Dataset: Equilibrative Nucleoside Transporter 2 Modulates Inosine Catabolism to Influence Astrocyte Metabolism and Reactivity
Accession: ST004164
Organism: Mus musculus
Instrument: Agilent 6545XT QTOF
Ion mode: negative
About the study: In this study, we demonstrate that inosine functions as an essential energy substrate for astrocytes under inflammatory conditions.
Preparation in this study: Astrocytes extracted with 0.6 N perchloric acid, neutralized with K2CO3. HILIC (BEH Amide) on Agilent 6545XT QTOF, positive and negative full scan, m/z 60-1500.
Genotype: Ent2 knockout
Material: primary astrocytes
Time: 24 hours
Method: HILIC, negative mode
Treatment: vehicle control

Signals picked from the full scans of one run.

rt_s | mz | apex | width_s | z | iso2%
330 | 178.9 | 8.6e2 | 5 | - | -
332 | 167.0 | 4.5e3 | 3 | - | -
333 | 185.0 | 1.3e3 | 3 | - | -
333 | 140.0 | 6.0e3 | 4 | - | -
334 | 238.0 | 5.3e2 | 5 | - | -
335 | 338.1 | 1.1e3 | 3 | - | -
336 | 117.0 | 9.5e2 | 3 | - | -
336 | 73.0 | 8.2e2 | 4 | - | -
336 | 73.0 | 5.1e2 | 3 | - | -
339 | 101.0 | 1.0e3 | 3 | - | -
339 | 103.0 | 8.0e2 | 6 | - | -
340 | 85.0 | 7.3e3 | 3 | - | -
340 | 726.2 | 2.3e3 | 2 | 1 | -
340 | 147.0 | 1.8e3 | 10 | - | -
340 | 363.1 | 5.0e2 | 2 | - | -
340 | 362.6 | 1.8e3 | 3 | - | -
341 | 129.0 | 2.3e3 | 16 | - | -
342 | 337.0 | 6.7e2 | 15 | - | -
342 | 403.0 | 1.7e3 | 3 | - | -
343 | 112.0 | 5.8e2 | 16 | - | -
344 | 85.0 | 8.9e3 | 4 | - | -
344 | 168.0 | 4.6e3 | 5 | - | -
344 | 280.0 | 4.6e2 | 5 | - | -
344 | 123.0 | 4.1e2 | 4 | - | -
344 | 191.0 | 1.4e4 | 16 | 1 | -
344 | 111.0 | 1.1e4 | 16 | - | -
344 | 242.1 | 7.6e2 | 5 | - | -
345 | 59.0 | 4.0e2 | 10 | - | -
345 | 86.0 | 4.7e2 | 15 | - | -
346 | 87.0 | 1.5e4 | 15 | 1 | -
347 | 85.0 | 8.5e3 | 4 | - | -
348 | 174.9 | 1.2e3 | 10 | - | -
349 | 295.0 | 1.8e3 | 13 | - | -
349 | 592.1 | 4.9e2 | 2 | - | -
350 | 294.0 | 4.5e2 | 14 | - | -
350 | 234.9 | 4.6e2 | 9 | - | -
351 | 173.0 | 5.2e2 | 19 | - | -
353 | 579.0 | 9.9e3 | 2 | 1 | -
353 | 173.0 | 4.3e2 | 12 | - | -
354 | 320.1 | 1.6e4 | 3 | 1 | -
354 | 196.1 | 4.8e2 | 3 | - | -
354 | 284.0 | 4.8e2 | 3 | - | -
354 | 302.1 | 1.1e4 | 3 | 1 | -
354 | 240.1 | 3.6e3 | 3 | 1 | -
354 | 110.0 | 2.6e3 | 4 | - | -
354 | 216.1 | 1.6e3 | 4 | - | -
354 | 426.0 | 9.3e2 | 6 | - | -
354 | 172.1 | 5.1e2 | 2 | - | -
355 | 506.0 | 6.1e4 | 5 | 1 | 1
355 | 543.9 | 1.6e3 | 7 | - | -
355 | 528.0 | 8.2e2 | 7 | - | -
355 | 588.0 | 6.1e2 | 4 | - | -
356 | 217.0 | 4.6e2 | 7 | - | -
358 | 234.9 | 4.0e2 | 6 | - | -
359 | 174.9 | 1.1e3 | 7 | - | -
360 | 85.0 | 5.1e3 | 9 | - | -
361 | 294.0 | 3.8e2 | 7 | - | -
362 | 436.1 | 2.0e3 | 3 | - | -
362 | 442.0 | 1.3e3 | 4 | - | -
363 | 259.0 | 1.4e3 | 3 | - | -
363 | 422.1 | 6.4e2 | 2 | - | -
364 | 165.0 | 5.7e2 | 13 | - | -
364 | 194.9 | 4.5e2 | 8 | - | -
365 | 190.0 | 1.0e3 | 12 | - | -
365 | 173.1 | 6.5e2 | 5 | - | -
366 | 85.0 | 3.2e3 | 4 | - | -
366 | 131.1 | 5.3e2 | 6 | - | -
367 | 173.0 | 9.1e2 | 6 | - | -
369 | 403.6 | 8.0e2 | 4 | - | -
370 | 649.1 | 9.8e2 | 5 | - | -
370 | 305.6 | 7.7e2 | 5 | - | -
370 | 633.1 | 6.5e2 | 5 | - | -
370 | 611.1 | 3.9e4 | 5 | 1 | 5
370 | 305.1 | 2.4e3 | 5 | - | -
370 | 128.0 | 5.3e2 | 4 | - | -
370 | 304.1 | 5.2e2 | 4 | - | -
370 | 742.1 | 5.1e2 | 3 | - | -
371 | 483.0 | 3.6e3 | 4 | - | -
371 | 272.1 | 1.3e3 | 5 | - | -
371 | 306.1 | 9.2e2 | 5 | - | -
373 | 462.1 | 6.0e2 | 2 | - | -
374 | 295.0 | 4.7e2 | 11 | - | -
374 | 134.0 | 4.5e2 | 2 | - | -
374 | 230.5 | 5.8e2 | 3 | - | -
379 | 535.1 | 8.0e2 | 3 | - | -
381 | 85.0 | 1.7e3 | 5 | - | -
382 | 482.0 | 9.5e2 | 4 | - | -
384 | 79.0 | 5.2e3 | 4 | - | -
386 | 145.1 | 2.4e3 | 7 | - | -
386 | 77.0 | 1.3e3 | 316 | - | -
386 | 78.0 | 3.9e2 | 19 | - | -
389 | 295.0 | 5.5e2 | 7 | - | -
389 | 522.0 | 1.8e3 | 5 | - | -
389 | 265.1 | 4.2e2 | 18 | - | -
390 | 79.0 | 5.4e3 | 8 | - | -
390 | 85.0 | 1.9e3 | 6 | - | -
396 | 79.0 | 4.2e3 | 2 | - | -
398 | 79.0 | 3.7e3 | 4 | - | -
398 | 176.9 | 4.8e2 | 78 | - | -
398 | 194.9 | 6.9e2 | 79 | - | -
399 | 85.0 | 6.9e2 | 6 | - | -
401 | 179.0 | 3.9e2 | 8 | - | -
401 | 116.9 | 3.8e2 | 40 | - | -
406 | 85.0 | 5.0e2 | 3 | - | -
410 | 159.1 | 3.9e2 | 5 | - | -
411 | 121.0 | 2.5e3 | 344 | - | -
411 | 79.0 | 2.9e3 | 2 | - | -
413 | 79.0 | 3.0e3 | 2 | - | -
416 | 79.0 | 2.6e3 | 2 | - | -
419 | 165.0 | 7.7e2 | 186 | - | -
419 | 85.0 | 6.2e2 | 41 | - | -
421 | 79.0 | 2.5e3 | 4 | - | -
429 | 234.0 | 3.8e2 | 21 | - | -
432 | 116.9 | 3.7e2 | 35 | - | -
436 | 79.0 | 1.8e3 | 3 | - | -
440 | 234.0 | 4.4e2 | 10 | - | -
443 | 79.0 | 2.1e3 | 9 | - | -
446 | 265.1 | 4.4e2 | 48 | - | -
447 | 79.0 | 1.9e3 | 13 | - | -
447 | 232.9 | 1.3e3 | 51 | - | -
448 | 234.0 | 4.7e2 | 6 | - | -
449 | 156.9 | 4.3e2 | 52 | - | -
451 | 155.9 | 5.9e2 | 56 | - | -
452 | 234.0 | 3.8e2 | 3 | - | -
456 | 1239.6 | 5.6e2 | 3 | - | -
456 | 1239.9 | 5.4e2 | 3 | - | -
459 | 234.0 | 3.9e2 | 4 | - | -
462 | 83.0 | 4.4e2 | 28 | - | -
463 | 234.0 | 4.0e2 | 5 | - | -
469 | 116.9 | 3.8e2 | 13 | - | -
471 | 234.0 | 4.1e2 | 11 | - | -
475 | 79.0 | 1.7e3 | 13 | - | -
483 | 234.0 | 5.1e2 | 7 | - | -
485 | 174.0 | 9.5e2 | 227 | - | -
491 | 79.0 | 1.3e3 | 9 | - | -
491 | 234.0 | 4.5e2 | 48 | - | -
498 | 116.9 | 4.2e2 | 39 | - | -
500 | 79.0 | 1.2e3 | 17 | - | -
500 | 191.0 | 8.8e2 | 75 | - | -
501 | 194.9 | 8.0e2 | 236 | - | -
507 | 62.0 | 5.4e2 | 135 | - | -
508 | 259.6 | 7.8e2 | 22 | - | -
510 | 164.0 | 5.4e2 | 45 | - | -
510 | 176.9 | 4.6e2 | 69 | - | -
511 | 79.0 | 1.3e3 | 3 | - | -
513 | 85.0 | 5.3e2 | 71 | - | -
513 | 80.9 | 3.7e2 | 23 | - | -
516 | 79.0 | 1.0e3 | 4 | - | -
522 | 435.1 | 1.1e3 | 33 | - | -
524 | 417.1 | 4.0e2 | 13 | - | -
526 | 79.0 | 9.5e2 | 6 | - | -
527 | 62.0 | 4.4e2 | 49 | - | -
531 | 179.0 | 5.2e2 | 302 | - | -
532 | 83.0 | 4.5e2 | 25 | - | -
533 | 79.0 | 9.6e2 | 3 | - | -
533 | 85.0 | 3.7e2 | 2 | - | -
533 | 156.9 | 6.0e2 | 115 | - | -
535 | 683.3 | 1.1e3 | 18 | - | -
536 | 173.0 | 1.0e4 | 243 | - | -
537 | 197.0 | 2.0e3 | 142 | - | -
538 | 136.9 | 2.1e3 | 236 | - | -
538 | 79.0 | 9.5e2 | 6 | - | -
541 | 119.0 | 3.0e3 | 361 | - | -
542 | 79.0 | 8.8e2 | 4 | - | -
544 | 154.9 | 7.9e3 | 242 | - | -
546 | 155.9 | 8.3e2 | 235 | - | -
548 | 97.0 | 4.8e2 | 36 | - | -
548 | 167.0 | 4.5e2 | 221 | - | -
549 | 79.0 | 1.0e3 | 7 | - | -
552 | 197.0 | 1.8e3 | 8 | - | -
557 | 197.0 | 2.0e3 | 28 | - | -
557 | 79.0 | 8.3e2 | 2 | - | -
559 | 79.0 | 1.1e3 | 4 | - | -
567 | 116.9 | 4.1e2 | 10 | - | -
567 | 234.9 | 3.7e2 | 3 | - | -
568 | 78.0 | 7.3e2 | 150 | - | -
568 | 477.7 | 3.7e2 | 13 | - | -
568 | 232.9 | 2.4e3 | 232 | - | -
571 | 79.0 | 1.0e3 | 12 | - | -
573 | 66.0 | 4.6e2 | 53 | - | -
576 | 79.0 | 9.6e2 | 3 | - | -
576 | 233.0 | 3.8e2 | 13 | - | -
578 | 116.9 | 3.8e2 | 5 | - | -
579 | 79.0 | 7.0e2 | 3 | - | -
581 | 79.0 | 1.1e3 | 4 | - | -
582 | 484.1 | 3.9e2 | 12 | - | -
583 | 120.0 | 3.8e2 | 6 | - | -
583 | 97.0 | 4.3e2 | 4 | - | -
585 | 79.0 | 8.6e2 | 4 | - | -
591 | 79.0 | 8.0e2 | 4 | - | -
593 | 79.0 | 8.1e2 | 2 | - | -
594 | 416.1 | 4.7e2 | 52 | - | -
595 | 197.0 | 1.7e3 | 19 | - | -
599 | 260.1 | 5.5e2 | 36 | - | -
599 | 489.4 | 4.5e2 | 14 | - | -
600 | 85.0 | 3.9e2 | 32 | - | -
601 | 95.0 | 2.3e3 | 331 | - | -
602 | 79.0 | 9.5e2 | 10 | - | -
603 | 176.9 | 4.4e2 | 164 | - | -
605 | 233.0 | 3.7e2 | 6 | - | -
